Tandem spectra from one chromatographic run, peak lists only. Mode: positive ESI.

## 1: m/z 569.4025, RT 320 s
strong (>30%): 569.4014
medium (5-30%): 567.3860
weak (<5%): 117.0898 177.1150 183.0976 185.1092 214.1339 215.1431 302.2143 329.2186 391.3395 393.3604 533.3910 549.4213 550.4148 566.2801 566.3788 566.5291

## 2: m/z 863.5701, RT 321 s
strong (>30%): 863.5717
medium (5-30%): 859.6048 860.5684 860.6035 861.5784
weak (<5%): 233.2088 279.2136 337.0994 465.1872 495.3501 559.2971 560.2885 691.5762 802.5204 848.5761 859.5220 860.4746 861.6517

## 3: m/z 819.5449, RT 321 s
strong (>30%): 819.5436
medium (5-30%): 817.5062 817.5580
weak (<5%): 184.0717 207.0977 281.2502 366.1396 493.3431 502.3356 815.5004 815.5485 815.5894 815.9915 816.0704 816.4977 816.5840 816.8541 817.4631

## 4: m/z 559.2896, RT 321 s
strong (>30%): 559.2876
medium (5-30%): 301.1672 313.2680 557.3470 557.4039
weak (<5%): 89.0552 108.0839 117.0873 163.1098 185.1205 190.1287 209.1167 210.1278 231.2242 300.0602 436.3186 539.3964 556.4235

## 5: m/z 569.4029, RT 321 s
strong (>30%): 569.4016
medium (5-30%): 115.0704 566.3796 566.3993 567.3853
weak (<5%): 191.1073 209.1148 245.1028 245.1413 290.1428 337.1015 372.1987 372.6596 387.2327 491.2752 535.3947 567.2503 567.3178

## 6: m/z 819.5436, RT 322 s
strong (>30%): 819.5443
medium (5-30%): 815.5768 817.5435
weak (<5%): 133.0793 149.0576 281.2466 365.1380 366.1581 493.3304 513.3344 565.3198 580.3547 635.8359 640.5463 797.5587 816.0313 816.5013 816.5479

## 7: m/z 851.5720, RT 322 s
strong (>30%): 851.5688
medium (5-30%): 847.5453 847.5829 848.5375 849.5524 849.5898
weak (<5%): 87.0387 163.1092 221.1657 283.2512 422.3595 445.2426 611.3596 847.3345 848.4431 848.6061 849.0410 849.2159

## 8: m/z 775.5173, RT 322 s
strong (>30%): 775.5167
medium (5-30%): 773.5268
weak (<5%): 115.1084 150.1262 173.1497 188.1037 191.0935 262.1760 281.2386 283.2636 337.1019 386.2271 515.2862 771.4720 771.5530 772.5057 772.5406 773.4579

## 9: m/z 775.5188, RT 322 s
strong (>30%): 775.5180
weak (<5%): 281.2394 282.2554 337.1009 347.2481 436.3221 441.3432 459.2934 560.3169 756.5044 771.4601 771.5452 772.4550 772.5067 772.9696 773.3857 773.4504 773.5280

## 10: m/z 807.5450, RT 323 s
strong (>30%): 807.5428
medium (5-30%): 804.5031 805.5557
weak (<5%): 144.0639 166.1294 176.1003 233.1829 309.2847 337.1022 365.1373 487.3058 521.2972 686.4665 803.4850 803.5559 805.0178 805.3016 805.4883

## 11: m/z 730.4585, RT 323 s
strong (>30%): 730.4616
medium (5-30%): 165.0936 195.8032 227.1355 281.2430 283.2632 337.1019 421.2439 726.5115 726.9653 727.3861 727.4377 727.5262 727.9391 727.9880 728.4761 728.5688
weak (<5%): 289.2000

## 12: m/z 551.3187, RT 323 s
strong (>30%): 551.3204
medium (5-30%): 477.2407 549.3011 549.3773
weak (<5%): 89.0528 183.1025 207.1367 217.2039 220.1394 221.1393 341.7355 421.7791 437.1878 449.2461 451.2635 534.3583 548.3650 549.4092

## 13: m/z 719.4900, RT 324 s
strong (>30%): 719.4921
medium (5-30%): 716.4850 717.5007
weak (<5%): 117.0884 281.1433 283.2594 325.2271 337.0959 381.3016 419.2315 535.3781 535.4946 686.9329 715.4960 716.9438 717.0114 717.4097 717.9514

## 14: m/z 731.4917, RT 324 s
strong (>30%): 731.4899
medium (5-30%): 729.5048
weak (<5%): 117.0853 216.1560 233.1631 282.2499 283.2600 337.1015 518.4896 521.3940 532.4531 694.5156 695.5197 712.5061 712.5996 727.5427 728.4920 729.5829

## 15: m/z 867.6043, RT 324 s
strong (>30%): 867.6016
medium (5-30%): 551.3180 552.3176 863.5316 863.5816 864.5475 864.6191 865.5795 865.6227
weak (<5%): 89.0533 133.0818 231.0788 269.2414 284.3386 863.6602 864.0127 864.9199 865.5009

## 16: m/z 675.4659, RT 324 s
strong (>30%): 675.4659
medium (5-30%): 337.1043 365.1353 672.4781 673.4715
weak (<5%): 80.0505 173.0958 283.2792 285.2686 307.7125 315.2923 338.1146 366.1386 527.4116 671.4572 671.5034 672.4026 672.9171

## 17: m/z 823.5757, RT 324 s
strong (>30%): 823.5752
medium (5-30%): 819.5573 820.5673 821.4888 821.5524
weak (<5%): 241.2096 262.1412 269.2435 310.2791 337.1065 365.1294 505.3467 509.3423 526.3796 556.9973 657.4493 738.4738 820.6877

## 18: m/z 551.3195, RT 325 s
strong (>30%): 551.3217
medium (5-30%): 89.0539 95.0801 548.3659 549.3050 549.3738 549.4134
weak (<5%): 127.1465 298.3407 315.2827 356.0701 401.3512 451.2650 451.2958 493.2559 495.2607 526.3189 548.3275

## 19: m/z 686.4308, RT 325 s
strong (>30%): 683.4771 686.4355
medium (5-30%): 281.2480 283.2632 337.1056 369.2234 683.4193 683.9037 683.9515 684.4702
weak (<5%): 99.0684 223.1330 353.2053 365.1440 475.3357 481.3533 603.4501 648.4701

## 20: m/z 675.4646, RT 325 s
strong (>30%): 675.4653
medium (5-30%): 365.1368 672.4308 672.9330 673.4827
weak (<5%): 143.1027 153.0827 191.1275 283.2603 337.1065 359.3040 361.2442 467.3412 509.3410 637.4942 670.3258 671.4763 673.9297

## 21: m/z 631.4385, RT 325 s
strong (>30%): 631.4376
medium (5-30%): 283.2598 629.4518
weak (<5%): 103.0689 147.0939 151.0816 157.1075 255.2272 284.2645 305.1629 375.1903 376.2029 423.3221 467.3106 611.4119 616.3809 628.4412 628.9194

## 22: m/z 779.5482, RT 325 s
strong (>30%): 779.5479
medium (5-30%): 775.5459 776.5598
weak (<5%): 125.0920 184.0738 261.1463 269.2464 299.0392 319.2330 337.1014 423.3131 463.3434 553.4349 694.9443 775.9757 776.4838 777.4962 777.5224

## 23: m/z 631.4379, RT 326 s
strong (>30%): 631.4393
medium (5-30%): 283.2651 628.4148 629.4520
weak (<5%): 137.1295 163.1049 207.0996 243.1553 261.1431 283.2289 284.2675 335.2217 375.1952 453.3329 459.0413 586.0132 627.4399 628.9091

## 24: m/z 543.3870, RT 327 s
strong (>30%): 543.3865
medium (5-30%): 541.4084
weak (<5%): 85.0951 97.0518 123.0300 188.1109 191.1724 249.2241 284.2655 285.2703 303.2395 313.2723 523.4291 529.3560 540.3586 540.3986 541.3633 541.8376

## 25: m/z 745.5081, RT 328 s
strong (>30%): 745.5068
weak (<5%): 227.1249 243.1171 309.2782 310.2807 321.2405 325.2040 357.2042 399.2673 411.3626 429.3773 476.3553 742.5007 742.5512 742.5854 743.4714 743.5849 743.9710

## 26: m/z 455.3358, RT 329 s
strong (>30%): 455.3346
medium (5-30%): 437.3410
weak (<5%): 113.1283 153.1210 159.1218 167.0944 183.1158 183.1346 221.2250 245.2243 249.1766 257.1483 419.3344 438.3416 439.3476 441.3569 452.3172 453.3322

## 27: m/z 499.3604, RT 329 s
strong (>30%): 497.2803 499.3592
medium (5-30%): 227.1232 243.1188 245.1381 313.2741 314.2751 483.3694 497.3647
weak (<5%): 107.0772 109.0976 169.0807 189.1176 221.1140 251.1858 441.2184 485.3567 496.4092

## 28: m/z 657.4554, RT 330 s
strong (>30%): 657.4539
medium (5-30%): 655.4209 655.9104
weak (<5%): 165.0874 176.1389 177.1134 185.0286 189.1282 229.1505 269.2398 301.1973 309.2845 425.3435 469.3680 545.3955 654.4537 654.5328 655.5065

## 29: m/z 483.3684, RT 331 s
strong (>30%): 481.3506 483.3686
medium (5-30%): 171.0984 189.1113
weak (<5%): 125.0940

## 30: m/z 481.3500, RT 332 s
strong (>30%): 481.3504
weak (<5%): 125.0919 133.0840 171.0986 189.1153 195.1348 421.2579 461.3558 464.3702 465.3846 478.3595 479.3357

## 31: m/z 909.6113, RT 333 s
strong (>30%): 909.6110
medium (5-30%): 907.6035 907.6282
weak (<5%): 177.1149 283.2612 284.2693 337.0905 419.2231 438.3326 483.3942 593.3335 809.5615 897.2549 905.5546 905.6082 905.6593 906.6595 908.0545

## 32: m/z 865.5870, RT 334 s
strong (>30%): 865.5848
medium (5-30%): 863.5881
weak (<5%): 150.0594 177.1079 283.2640 284.2634 337.0975 393.2924 437.3721 521.3605 549.3768 554.4420 861.5894 861.6284 861.9606 862.1018 862.5651 862.6261

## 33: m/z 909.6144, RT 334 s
strong (>30%): 909.6143
medium (5-30%): 907.6080
weak (<5%): 178.1222 267.1630 283.2612 400.2639 413.2560 441.2322 507.3491 515.3445 578.2802 604.3988 832.5185 905.3698 905.6584 906.5645 906.6378 907.0969

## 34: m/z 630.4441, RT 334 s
strong (>30%): 99.0732 117.0867 186.1213 215.1436 233.1754 244.1653 389.2470 425.3442 627.4001 627.4590 627.9010 628.4131 628.4674 630.4460
medium (5-30%): 157.1018 175.1264 426.3410 563.3839

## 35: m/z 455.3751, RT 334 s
strong (>30%): 435.3277 453.3332 455.3761
medium (5-30%): 133.0975 153.1593 189.1713 191.1782 203.1812 205.1176 217.2061 239.2382 311.1991 327.2656 425.3451 436.3256 437.3387 439.3589 452.8157

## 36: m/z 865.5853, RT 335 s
strong (>30%): 865.5876
medium (5-30%): 863.5939
weak (<5%): 184.0705 283.2645 284.2743 337.1067 341.1505 374.1179 449.3200 521.3434 526.2903 549.3771 850.1718 861.5424 861.5888 861.6353 862.6278 863.4941

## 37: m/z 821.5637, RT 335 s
strong (>30%): 821.5598
medium (5-30%): 819.5748
weak (<5%): 133.0834 147.0997 234.1784 283.2641 284.2643 287.0725 293.2152 294.2525 337.1034 504.3306 505.3406 817.5869 817.7186 817.9611 818.5248 818.5689

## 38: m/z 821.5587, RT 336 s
strong (>30%): 821.5602
medium (5-30%): 817.5623 818.5576 819.5532
weak (<5%): 168.1024 249.1519 281.2466 283.2487 284.2612 337.1100 351.2159 365.1376 366.1154 520.2984 669.3914 817.5012 818.4707 819.6453

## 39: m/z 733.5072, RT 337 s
strong (>30%): 733.5060
medium (5-30%): 731.5206
weak (<5%): 99.0762 108.0816 115.0695 117.0894 137.1003 175.1269 177.1139 206.1375 337.1070 429.3700 505.3372 689.7002 729.5432 730.4548 730.5032 730.5515

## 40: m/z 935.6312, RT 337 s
strong (>30%): 931.6596 935.6280
medium (5-30%): 931.4780 931.5811 932.6877 933.6508
weak (<5%): 133.0808 309.2718 425.3529 477.3433 477.3943 485.3474 601.4147 889.5546 894.5413 932.5448 933.5430 933.5773

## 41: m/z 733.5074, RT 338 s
strong (>30%): 733.5077
medium (5-30%): 731.5166
weak (<5%): 101.0933 108.0776 137.1004 157.1225 175.1302 244.1710 273.1853 279.1958 365.1320 485.3315 729.5087 729.5504 730.4626 730.5146 730.5724 731.5923

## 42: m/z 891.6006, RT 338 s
strong (>30%): 891.6003
medium (5-30%): 887.6394 888.6474 889.5531 889.6392
weak (<5%): 233.0907 233.1754 244.1659 310.2808 351.2170 367.2518 449.3205 523.2719 531.3813 887.4990 888.5389 888.7694 889.8952

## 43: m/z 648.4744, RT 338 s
strong (>30%): 337.1053
medium (5-30%): 99.0748 108.0798 117.0876 137.1051 166.1237 175.1305 338.1101 645.4857
weak (<5%): 157.1204 233.1717 262.1969 367.2636 443.3522 646.4453

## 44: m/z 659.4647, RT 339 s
strong (>30%): 81.0250 157.0997 186.1214 215.1410 244.1625 657.4850
medium (5-30%): 117.0849 175.1319 233.1721 245.1694 273.1781 331.2340 379.1458 389.2541 447.2899 656.4683 657.3884 659.4709

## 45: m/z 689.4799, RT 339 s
strong (>30%): 689.4812
medium (5-30%): 686.4821 687.4937
weak (<5%): 186.1200 193.1235 231.1632 284.2779 310.1879 349.1823 350.1886 356.1818 377.3273 433.2594 479.2674 521.8392 606.8414 685.4832 686.4507

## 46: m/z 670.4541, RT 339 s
strong (>30%): 670.4545
medium (5-30%): 283.2627 284.2642 667.4598 667.7807 668.1303 668.4753
weak (<5%): 123.1111 215.0128 271.0739 291.2192 411.3501 423.3639 666.4913 667.5930 667.9391 667.9835 668.4031

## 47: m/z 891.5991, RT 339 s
strong (>30%): 887.6494 891.6025
medium (5-30%): 365.1308 477.3266 818.8047 887.5028 888.5457 888.6591 889.6062 889.6385 889.6993
weak (<5%): 115.1091 227.0469 283.2641 549.3690 741.5121 811.5192 825.4614

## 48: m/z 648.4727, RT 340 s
strong (>30%): 337.1050 645.4512
medium (5-30%): 99.0754 108.0798 115.0714 117.0871 137.1019 157.1178 166.1243 175.1285 204.1525 233.1744 291.2142 338.1110 646.4523
weak (<5%): 176.1392 234.1764 262.1952

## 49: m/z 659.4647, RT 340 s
strong (>30%): 117.0872 157.1036 186.1206 213.1138 215.1417 244.1640 383.2050 389.2533 401.2172 447.2919 639.4441 656.4750 657.4812
medium (5-30%): 81.0260 115.0695 233.1711 563.3716 621.4129

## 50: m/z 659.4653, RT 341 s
strong (>30%): 117.0871 186.1215 657.4891
medium (5-30%): 81.0260 99.0738 101.0917 157.1026 157.1185 175.1315 215.1428 233.1726 244.1665 273.1859 389.2509 447.2910 505.3380 621.4222 640.4417

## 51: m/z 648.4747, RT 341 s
strong (>30%): 175.1313 337.1052
medium (5-30%): 87.0381 108.0814 115.0709 117.0872 137.1017 166.1248 195.1435 204.1528 233.1725 262.1957 291.2158 338.1031 645.4556 646.4548
weak (<5%): 176.1362 368.2725

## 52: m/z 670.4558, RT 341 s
strong (>30%): 670.4531
medium (5-30%): 365.1321 666.4905 667.4586 667.5103 667.7950 668.1230 668.4590 668.5105
weak (<5%): 143.1014 157.1042 175.1316 244.1615 299.1469 325.1950 621.4218 652.4586 668.4000

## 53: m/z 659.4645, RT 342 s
strong (>30%): 157.1028 175.1290 215.1436 657.4917
medium (5-30%): 81.0246 99.0739 115.0694 117.0854 157.1200 185.1135 186.1209 233.1733 302.2087 313.1971 389.2508 447.2910 505.3331 656.4773

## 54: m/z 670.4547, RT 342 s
strong (>30%): 670.4528
medium (5-30%): 667.4530 667.5061 667.7902 668.1122 668.5022
weak (<5%): 109.0846 145.1197 186.1199 228.1296 325.1940 405.3565 505.3412 507.3674 644.5643 667.3476 667.9725 668.1613

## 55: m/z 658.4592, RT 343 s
strong (>30%): 99.0738 115.0683 117.0852 175.1304 185.1147 186.1199 243.1605 244.1660 447.2977 467.3099 655.4274 655.4727
medium (5-30%): 157.1190 313.2676 330.1920 505.3347 621.4076 655.9274

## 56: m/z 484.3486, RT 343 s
strong (>30%): 81.0275 99.0849 115.1043 123.0403 173.1504 185.1305 209.1161 214.1553 231.1895 313.2011 313.2766 327.2824 355.2892 465.3535 469.3853 481.3499 482.3265 482.3716

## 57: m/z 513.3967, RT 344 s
strong (>30%): 189.1620 203.1765 204.1780 231.1213 511.3943 513.3990
medium (5-30%): 135.1116 191.1067 191.1787 263.1996 267.2686 283.2639 297.2134 341.3093 453.3782 454.3731 497.3957 511.3583

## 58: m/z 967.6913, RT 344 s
strong (>30%): 967.6892
medium (5-30%): 965.6824
weak (<5%): 99.0765 108.0800 115.0709 117.0848 133.0820 233.1759 262.1901 281.2461 291.2151 465.3286 533.3838 963.6040 963.6733 963.6945 964.6547 965.6204

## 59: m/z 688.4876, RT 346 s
strong (>30%): 99.0757 117.0831 175.1265 186.1213 215.1441 273.1894 447.2976 685.4803
medium (5-30%): 81.0262 157.0999 233.1765 291.2153 331.2072 389.2527 505.3330 685.4227 686.4341 686.5087

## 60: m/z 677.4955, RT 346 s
strong (>30%): 337.1044 365.1355
medium (5-30%): 108.0810 115.0705 117.0854 175.1303 204.1555 231.1450 233.1769 338.1034 366.1414 407.2997 675.4370 675.4945
weak (<5%): 101.0889 166.1256 176.1302 674.4705

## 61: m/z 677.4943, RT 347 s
strong (>30%): 175.1313 233.1726 337.1037 365.1356
medium (5-30%): 87.0396 99.0746 108.0809 115.0705 117.0867 137.1038 166.1259 195.1472 204.1503 262.1960 338.1118 366.1417 675.4526 677.4875

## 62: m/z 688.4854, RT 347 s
strong (>30%): 99.0733 117.0868 157.0956 175.1318 186.1230 215.1452 233.1727 244.1622 331.2086 679.4615 685.4656 686.4493 686.9543
medium (5-30%): 302.2066 389.2565 505.3302 621.4194 685.5102

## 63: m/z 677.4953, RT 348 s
strong (>30%): 117.0863 175.1307 233.1721 337.1038 365.1359
medium (5-30%): 87.0377 108.0821 115.0715 137.1011 157.1239 166.1245 195.1457 204.1512 262.1965 291.2138 338.1024 366.1385 675.4728

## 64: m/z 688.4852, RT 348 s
strong (>30%): 686.4501 686.9525
medium (5-30%): 81.0248 115.0712 117.0864 175.1276 186.1217 215.1433 233.1740 244.1641 273.1865 302.2055 389.2529 447.2923 505.3265 563.3866 621.4192 685.4686

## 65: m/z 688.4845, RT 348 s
strong (>30%): 686.4506 686.9517
medium (5-30%): 115.0703 117.0852 175.1301 186.1207 215.1431 233.1742 243.1532 244.1636 273.1848 331.2197 389.2567 447.2906 505.3409 563.3773 685.4694 686.5312

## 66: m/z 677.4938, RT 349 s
strong (>30%): 337.1046 365.1355
medium (5-30%): 101.0910 108.0816 115.0713 117.0868 137.1035 157.1189 166.1255 175.1290 204.1530 233.1749 262.1935 291.2150 366.1384 367.2716 675.4637 677.4885

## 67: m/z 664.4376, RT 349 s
strong (>30%): 664.4373
medium (5-30%): 661.4592 662.3713 662.4591
weak (<5%): 87.0405 117.0850 135.0768 174.0709 175.1271 244.1725 253.2819 273.1877 351.2091 389.2427 409.7737 438.7991 653.4681 661.9680

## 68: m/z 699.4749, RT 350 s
strong (>30%): 699.4778
medium (5-30%): 117.0860 175.1296 697.4999
weak (<5%): 276.1683 302.2112 302.2499 399.2764 403.2389 445.2476 589.3250 620.4043 695.5400 695.9388 696.4252 696.4880 696.9370 696.9971

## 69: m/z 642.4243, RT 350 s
strong (>30%): 642.4232
medium (5-30%): 99.0766 115.0697 117.0851 133.0832 233.1737 337.1033 639.4573 639.9409 640.4390
weak (<5%): 87.0382 108.0800 175.1310 313.2663 325.2073 326.2067 467.3710 631.4347

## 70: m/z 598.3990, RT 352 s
strong (>30%): 598.3970
weak (<5%): 83.0459 133.0788 133.0959 188.0996 243.1432 293.2035 299.2562 349.2674 365.1357 421.3487 579.4199 587.9041 595.3862 595.4317 595.4902 595.9268 596.4096

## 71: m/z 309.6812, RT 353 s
strong (>30%): 135.0701 161.0960 171.9731 173.9710 230.8708 273.2183
medium (5-30%): 139.9861 152.9787 159.1154 171.1212 175.1467 192.1015 253.0946 259.9702 291.1913 294.6770 299.2297 308.1794

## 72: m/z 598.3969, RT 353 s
strong (>30%): 598.3975
medium (5-30%): 88.0533 247.8306 296.2253 394.3564 404.3332 410.3702 411.3488 421.3453 433.3113 517.2852 517.3571 587.3915 595.3835 595.4315 595.4938 595.9219 596.3824

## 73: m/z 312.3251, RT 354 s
strong (>30%): 312.3247
medium (5-30%): 149.0571
weak (<5%): 83.0796 86.0552 127.1128 141.9773 148.9582 153.0494 209.1184 242.2466 258.2217 273.2303 275.2870 276.2813 293.2189 302.1740 310.3127 310.3549

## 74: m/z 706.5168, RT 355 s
strong (>30%): 108.0804 115.0727 117.0875 137.1036 157.1190 166.1251 175.1300 204.1512 233.1727 291.2173 337.1031 365.1337 702.9525
medium (5-30%): 101.0919 195.1449 703.4573 703.5057 704.5135

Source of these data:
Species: Homo sapiens
Acquired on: maXis
Material: skin
Clinical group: healthy
Data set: DrugMetabolism
MassIVE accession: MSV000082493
